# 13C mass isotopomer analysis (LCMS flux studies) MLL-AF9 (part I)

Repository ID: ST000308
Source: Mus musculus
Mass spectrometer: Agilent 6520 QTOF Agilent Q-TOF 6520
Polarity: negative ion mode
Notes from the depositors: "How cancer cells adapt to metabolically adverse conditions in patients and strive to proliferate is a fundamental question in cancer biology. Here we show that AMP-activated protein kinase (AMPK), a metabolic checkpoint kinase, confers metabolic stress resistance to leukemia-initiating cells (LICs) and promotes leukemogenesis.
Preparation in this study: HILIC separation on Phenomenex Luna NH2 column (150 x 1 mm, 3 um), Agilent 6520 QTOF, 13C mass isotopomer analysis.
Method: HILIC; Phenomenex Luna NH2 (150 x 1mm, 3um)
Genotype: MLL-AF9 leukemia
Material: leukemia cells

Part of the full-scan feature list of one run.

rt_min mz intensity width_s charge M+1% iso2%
31.16 525.319 6.9e3 59 - - -
31.19 465.142 5.8e3 17 - - -
31.24 820.565 3.1e4 148 - - -
31.28 724.522 1.3e4 263 - - -
31.31 516.281 9.1e3 64 - - -
31.34 517.277 1.1e4 67 1 38 23
31.36 821.569 1.5e4 144 - - -
31.38 515.280 2.2e4 66 - - -
31.46 822.564 1.4e4 154 1 48 -
31.74 790.540 1.8e4 90 1 54 -
31.76 1024.364 7.7e3 83 - - -
31.84 1023.362 9.4e3 89 - - -
31.84 1025.361 8.3e3 85 - - -
33.11 820.607 7.5e3 20 - - -
33.26 717.526 1.2e4 119 1 31 10
33.39 716.522 2.7e4 117 - - -
33.49 768.545 1.1e4 110 - - -
33.64 766.539 8.4e4 104 1 47 -
